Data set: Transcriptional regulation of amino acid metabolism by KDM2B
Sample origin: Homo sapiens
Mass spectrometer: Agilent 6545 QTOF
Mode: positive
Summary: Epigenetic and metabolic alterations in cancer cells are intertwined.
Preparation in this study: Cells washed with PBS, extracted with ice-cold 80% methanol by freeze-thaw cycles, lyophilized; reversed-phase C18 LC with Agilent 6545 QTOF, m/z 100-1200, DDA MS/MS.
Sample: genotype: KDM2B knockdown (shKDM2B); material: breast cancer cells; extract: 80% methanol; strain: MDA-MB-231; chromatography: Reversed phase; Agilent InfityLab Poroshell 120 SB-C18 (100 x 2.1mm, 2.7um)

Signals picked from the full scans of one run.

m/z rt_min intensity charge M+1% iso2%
463.393 18.01 6.3e5 - - -
111.011 18.01 5.5e5 - - -
256.226 18.01 4.5e5 - - -
744.706 18.01 4.2e5 - - -
957.848 18.01 3.6e5 - - -
160.953 18.01 3.2e5 - - -
354.316 18.02 5.9e5 - - -
97.045 18.02 3.0e5 - - -
239.237 18.02 3.0e5 - - -
237.078 18.02 2.2e5 - - -
278.888 18.02 2.1e5 - - -
486.469 18.03 1.3e6 - - -
453.411 18.03 1.2e6 - - -
600.412 18.03 9.3e5 1 49 -
519.425 18.03 8.5e5 - - -
493.372 18.03 8.3e5 - - -
490.409 18.03 6.6e5 - - -
479.357 18.03 6.1e5 - - -
97.730 18.03 5.4e5 - - -
166.097 18.03 4.7e5 - - -
638.535 18.03 4.5e5 - - -
677.537 18.03 4.5e5 - - -
709.597 18.03 4.3e5 - - -
639.536 18.03 3.1e5 - - -
211.180 18.03 2.7e5 - - -
452.426 18.04 1.3e6 - - -
591.427 18.04 1.2e6 1 44 -
862.751 18.04 1.1e6 - - -
680.478 18.04 7.4e5 - - -
468.458 18.04 7.3e5 - - -
760.771 18.04 7.1e5 1 66 -
822.795 18.04 6.8e5 - - -
980.794 18.04 6.5e5 - - -
835.773 18.04 6.5e5 - - -
408.367 18.04 6.1e5 - - -
687.558 18.04 4.0e5 - - -
469.462 18.04 3.7e5 - - -
645.509 18.04 3.0e5 - - -
583.492 18.04 3.0e5 - - -
384.337 18.04 2.5e5 - - -
837.785 18.04 2.4e5 - - -
841.808 18.05 9.5e5 - - -
943.870 18.05 8.3e5 1 85 49
425.380 18.05 7.0e5 - - -
544.463 18.05 6.1e5 - - -
610.415 18.05 6.0e5 - - -
389.370 18.05 5.5e5 - - -
405.299 18.05 5.1e5 - - -
763.715 18.05 4.3e5 - - -
665.458 18.05 4.0e5 - - -
503.429 18.05 3.8e5 - - -
391.283 18.05 3.7e5 - - -
538.453 18.05 3.4e5 - - -
117.037 18.06 1.3e6 - - -
282.278 18.06 9.8e5 - - -
904.821 18.06 9.3e5 1 46 -
574.537 18.06 6.7e5 - - -
283.262 18.06 5.1e5 - - -
454.442 18.07 1.1e6 - - -
373.376 18.07 7.6e5 - - -
367.375 18.07 3.5e5 - - -
355.319 18.07 3.2e5 - - -
265.128 18.07 3.0e5 - - -
584.471 18.09 1.4e6 - - -
155.073 18.09 1.1e6 - - -
982.797 18.09 4.1e5 - - -
404.363 18.09 3.7e5 - - -
633.386 18.10 3.7e5 - - -
283.139 18.10 3.7e5 - - -
191.127 18.10 3.7e5 - - -
214.089 18.10 3.1e5 - - -
482.367 18.10 2.7e5 - - -
190.133 18.11 1.2e6 - - -
708.510 18.11 8.2e5 - - -
836.776 18.11 5.8e5 - - -
525.324 18.11 5.2e5 - - -
332.331 18.11 4.7e5 - - -
313.291 18.11 4.7e5 - - -
381.373 18.11 4.4e5 - - -
810.787 18.11 3.6e5 - - -
216.195 18.11 3.5e5 - - -
1012.820 18.11 3.1e5 - - -
169.133 18.11 2.3e5 - - -
393.339 18.12 4.2e5 - - -
465.448 18.13 1.2e6 - - -
571.529 18.13 7.4e5 - - -
609.365 18.13 6.7e5 - - -
459.300 18.13 4.8e5 - - -
194.153 18.13 3.7e5 - - -
864.753 18.13 3.5e5 - - -
330.325 18.13 3.2e5 - - -
448.434 18.14 7.4e5 - - -
586.510 18.14 6.2e5 - - -
229.055 18.14 6.1e5 - - -
631.495 18.14 5.8e5 1 50 -
1017.706 18.14 4.4e5 - - -
842.848 18.14 3.4e5 - - -
882.763 18.14 2.8e5 - - -
560.350 18.14 2.6e5 - - -
115.055 18.14 2.4e5 - - -
627.468 18.15 1.4e6 - - -
339.345 18.15 1.0e6 - - -
425.417 18.15 8.3e5 - - -
199.045 18.15 7.7e5 - - -
505.408 18.15 6.1e5 - - -
735.658 18.15 4.7e5 - - -
323.206 18.15 2.9e5 - - -
511.419 18.16 1.3e6 - - -
672.564 18.16 1.3e6 - - -
589.558 18.16 7.8e5 - - -
709.597 18.16 3.4e5 - - -
138.062 18.16 3.0e5 - - -
681.551 18.16 2.9e5 - - -
423.401 18.16 2.5e5 - - -
297.154 18.18 1.0e6 - - -
415.359 18.18 9.9e5 - - -
467.463 18.18 9.2e5 - - -
575.538 18.18 4.5e5 - - -
843.854 18.18 2.7e5 - - -
480.460 18.18 2.2e5 - - -
101.096 18.19 1.3e6 - - -
363.274 18.19 7.6e5 - - -
482.368 18.19 4.1e5 - - -
97.065 18.19 2.8e5 - - -
1024.800 18.19 2.6e5 - - -
119.981 18.19 2.1e5 - - -
863.752 18.20 8.1e5 - - -
191.154 18.20 4.8e5 - - -
881.760 18.20 4.5e5 - - -
85.100 18.20 3.0e5 - - -
132.047 18.20 3.0e5 - - -
281.247 18.20 2.2e5 - - -
331.302 18.22 1.1e6 - - -
679.676 18.22 8.5e5 1 51 -
412.250 18.22 6.0e5 - - -
140.041 18.22 5.8e5 - - -
736.540 18.22 5.8e5 - - -
457.442 18.22 5.6e5 - - -
614.427 18.22 3.6e5 - - -
905.822 18.22 3.1e5 - - -
160.953 18.22 2.7e5 - - -
309.290 18.22 2.2e5 - - -
709.513 18.23 3.7e5 - - -
141.057 18.23 3.2e5 - - -
537.453 18.24 1.3e6 1 24 -
371.224 18.24 8.3e5 - - -
110.031 18.24 4.9e5 - - -
389.361 18.24 4.3e5 - - -
999.808 18.24 3.5e5 - - -
344.304 18.24 3.0e5 - - -
201.006 18.24 2.7e5 - - -
452.426 18.25 9.6e5 - - -
605.443 18.25 8.3e5 - - -
114.091 18.25 2.8e5 - - -
596.434 18.25 2.8e5 - - -
380.369 18.27 1.4e6 - - -
432.450 18.27 1.1e6 - - -
383.333 18.27 1.1e6 - - -
607.404 18.27 6.0e5 - - -
680.546 18.27 4.5e5 - - -
907.700 18.27 3.7e5 - - -
602.535 18.27 3.0e5 - - -
485.455 18.27 2.5e5 - - -
339.336 18.28 1.3e6 - - -
229.198 18.28 2.5e5 - - -
94.036 18.28 2.4e5 - - -
456.430 18.29 8.0e5 - - -
593.389 18.29 4.5e5 - - -
842.852 18.29 4.1e5 - - -
332.304 18.29 2.7e5 - - -
265.128 18.29 2.5e5 - - -
511.472 18.30 7.0e5 - - -
354.317 18.30 5.8e5 - - -
681.483 18.30 3.6e5 - - -
477.415 18.30 3.5e5 - - -
608.453 18.30 2.9e5 - - -
615.412 18.30 2.8e5 - - -
144.982 18.30 2.6e5 - - -
290.159 18.30 2.2e5 - - -
1061.915 18.30 2.0e5 - - -
687.558 18.31 3.7e5 - - -
135.032 18.31 2.1e5 - - -
196.002 18.31 2.0e5 - - -
962.634 18.32 7.1e5 1 64 -
591.318 18.32 6.9e5 - - -
396.406 18.32 6.0e5 - - -
526.326 18.32 2.9e5 - - -
421.321 18.32 2.8e5 - - -
646.360 18.32 2.7e5 - - -
680.478 18.33 7.0e5 - - -
283.262 18.33 5.8e5 - - -
515.468 18.33 5.3e5 - - -
461.361 18.33 2.8e5 - - -
253.288 18.33 1.9e5 - - -
637.360 18.34 9.6e5 1 47 -
541.336 18.34 3.3e5 - - -
1081.702 18.34 3.0e5 - - -
368.387 18.34 2.9e5 - - -
291.206 18.34 2.7e5 - - -
577.521 18.36 1.0e6 - - -
474.452 18.36 5.0e5 - - -
525.325 18.36 3.9e5 - - -
954.711 18.36 3.5e5 - - -
608.406 18.36 2.4e5 - - -
239.127 18.36 2.0e5 - - -
559.345 18.37 9.8e5 - - -
568.347 18.37 5.1e5 - - -
590.558 18.37 2.9e5 - - -
404.363 18.37 2.8e5 - - -
837.783 18.37 2.5e5 - - -
143.958 18.37 2.4e5 - - -
503.429 18.37 2.4e5 - - -
631.386 18.38 1.3e6 1 60 -
205.161 18.38 4.6e5 - - -
665.458 18.38 2.5e5 - - -
567.446 18.39 9.2e5 - - -
575.345 18.39 7.0e5 - - -
627.244 18.39 3.7e5 - - -
587.399 18.39 2.3e5 - - -
167.982 18.39 1.9e5 - - -
609.365 18.40 5.5e5 - - -
226.179 18.40 2.9e5 - - -
466.411 18.40 2.5e5 - - -
308.294 18.40 2.3e5 - - -
474.460 18.41 7.4e5 - - -
580.458 18.41 5.6e5 - - -
487.471 18.41 5.0e5 - - -
589.362 18.41 4.3e5 - - -
464.373 18.42 8.8e5 - - -
325.310 18.42 2.3e5 - - -
318.191 18.42 1.6e5 - - -
529.338 18.44 6.4e5 - - -
555.418 18.44 3.3e5 - - -
256.226 18.44 3.1e5 - - -
205.125 18.44 3.0e5 - - -
310.310 18.44 2.3e5 - - -
605.333 18.45 6.0e5 1 46 -
492.404 18.45 4.8e5 - - -
265.128 18.45 2.0e5 - - -
176.143 18.45 2.0e5 - - -
239.127 18.45 1.8e5 - - -
467.407 18.46 6.6e5 1 36 -
659.270 18.46 5.2e5 1 58 -
512.352 18.46 5.0e5 - - -
581.461 18.46 2.7e5 - - -
396.401 18.47 3.0e5 - - -
576.348 18.47 3.0e5 - - -
374.325 18.47 2.4e5 - - -
737.285 18.47 1.9e5 - - -
515.468 18.48 4.3e5 - - -
219.047 18.48 4.0e5 - - -
213.184 18.48 3.2e5 - - -
211.180 18.48 2.9e5 - - -
724.271 18.48 2.5e5 - - -
330.326 18.48 2.4e5 - - -
512.474 18.48 1.8e5 - - -
348.337 18.49 2.4e5 - - -
475.454 18.49 2.4e5 - - -
97.731 18.49 2.4e5 - - -
138.062 18.49 2.1e5 - - -
230.175 18.49 2.0e5 - - -
265.252 18.49 1.7e5 - - -
150.015 18.50 4.7e5 - - -
340.338 18.50 3.3e5 - - -
97.065 18.50 2.6e5 - - -
723.270 18.51 5.2e5 - - -
470.438 18.51 3.0e5 - - -
501.487 18.51 2.0e5 - - -
232.190 18.51 1.7e5 - - -
517.461 18.53 3.6e5 - - -
590.533 18.53 1.8e5 - - -
707.295 18.53 1.6e5 - - -
125.985 18.54 4.6e5 - - -
183.101 18.54 1.6e5 - - -
169.086 18.55 2.7e5 - - -
210.006 18.55 1.7e5 - - -
111.081 18.55 1.7e5 - - -
235.180 18.56 4.3e5 - - -
197.153 18.56 1.7e5 - - -
83.061 18.57 2.9e5 - - -
471.403 18.57 2.6e5 - - -
396.407 18.57 2.5e5 - - -
334.185 18.57 1.8e5 - - -
952.867 18.57 1.6e5 - - -
177.007 18.58 6.3e5 - - -
194.117 18.58 3.9e5 - - -
271.916 18.58 2.0e5 - - -
141.091 18.58 2.0e5 - - -
389.361 18.58 1.9e5 - - -
178.122 18.58 1.9e5 - - -
354.317 18.58 1.8e5 - - -
213.159 18.58 1.7e5 - - -
236.074 18.59 6.1e5 1 17 -
121.987 18.59 3.5e5 - - -
391.283 18.59 3.2e5 - - -
518.457 18.61 5.4e5 - - -
281.247 18.61 1.6e5 - - -
190.038 18.62 2.3e5 - - -
517.837 18.63 3.0e5 - - -
508.769 18.63 1.7e5 - - -
302.882 18.64 4.3e5 - - -
305.935 18.64 1.8e5 - - -
120.979 18.65 1.1e6 - - -
174.127 18.65 6.6e5 - - -
347.333 18.65 4.3e5 - - -
188.978 18.65 2.8e5 - - -
94.065 18.66 4.4e5 - - -
104.076 18.66 3.6e5 - - -
230.889 18.66 2.7e5 - - -
188.000 18.66 1.6e5 - - -
113.060 18.66 1.6e5 - - -
108.081 18.67 3.4e5 - - -
253.179 18.67 2.3e5 - - -
394.866 18.67 2.1e5 - - -
396.402 18.67 1.9e5 - - -
158.012 18.68 1.2e6 - - -
84.960 18.68 5.1e5 - - -
163.133 18.70 2.8e5 - - -
425.417 18.70 2.6e5 - - -
223.180 18.70 2.4e5 - - -
284.914 18.70 2.4e5 - - -
146.974 18.71 8.7e5 - - -
176.974 18.71 6.2e5 - - -
103.007 18.71 4.2e5 - - -
201.979 18.71 3.5e5 - - -
337.910 18.71 2.9e5 - - -
111.081 18.71 2.2e5 - - -
162.006 18.71 2.2e5 - - -
185.153 18.71 2.0e5 - - -
131.961 18.72 3.7e5 - - -
314.910 18.72 2.9e5 - - -
155.106 18.72 1.9e5 - - -
198.014 18.73 4.2e5 - - -
208.011 18.73 3.3e5 - - -
510.764 18.73 3.1e5 - - -
151.123 18.73 2.4e5 - - -
304.248 18.73 2.4e5 - - -
320.917 18.73 2.3e5 - - -
225.005 18.73 2.3e5 - - -
177.980 18.74 8.8e5 - - -
168.980 18.74 8.7e5 - - -
195.015 18.74 6.1e5 - - -
408.845 18.74 6.1e5 - - -
362.838 18.74 5.6e5 - - -
129.980 18.74 5.1e5 - - -
235.180 18.74 4.6e5 - - -
190.984 18.74 3.3e5 - - -
303.942 18.74 2.3e5 - - -
277.891 18.74 2.0e5 - - -
298.890 18.74 1.8e5 - - -
112.112 18.74 1.8e5 - - -
152.008 18.75 1.4e6 - - -
160.953 18.75 8.3e5 - - -
186.981 18.75 7.7e5 - - -
199.010 18.75 7.3e5 - - -
318.908 18.75 4.9e5 - - -
346.876 18.75 2.7e5 - - -
260.920 18.75 2.1e5 - - -
179.000 18.76 1.2e6 - - -
264.909 18.76 2.7e5 - - -
396.859 18.76 2.6e5 - - -
119.980 18.78 7.0e5 - - -
200.945 18.78 3.6e5 - - -
183.975 18.78 1.8e5 - - -
311.916 18.79 1.1e6 - - -
338.907 18.79 6.0e5 1 9 -
279.890 18.79 5.6e5 - - -
91.056 18.79 5.2e5 - - -
309.917 18.79 3.4e5 - - -
317.919 18.79 3.3e5 - - -
322.904 18.79 1.8e5 - - -
261.195 18.79 1.6e5 - - -
276.893 18.80 1.2e6 - - -
296.275 18.80 3.7e5 - - -
365.835 18.80 2.5e5 - - -
100.932 18.82 5.6e5 - - -
280.887 18.82 2.9e5 - - -
88.969 18.83 5.6e5 - - -
137.990 18.83 1.8e5 - - -
192.008 18.84 1.3e6 - - -
139.963 18.84 6.2e5 - - -
285.893 18.84 2.1e5 - - -
400.810 18.84 1.9e5 - - -
179.978 18.84 1.6e5 - - -
300.885 18.85 1.4e6 - - -
156.952 18.85 8.7e5 - - -
524.743 18.85 3.5e5 - - -
464.721 18.85 2.9e5 - - -
282.919 18.85 2.7e5 - - -
323.959 18.85 2.3e5 - - -
443.408 18.85 2.3e5 2 64 -
254.953 18.85 2.3e5 - - -
305.899 18.85 2.0e5 - - -
167.154 18.85 1.9e5 - - -
246.861 18.87 7.4e5 - - -
410.838 18.87 6.6e5 - - -
216.955 18.87 5.8e5 - - -
249.195 18.87 4.9e5 1 20 -
385.386 18.87 4.8e5 - - -
141.050 18.87 3.2e5 - - -
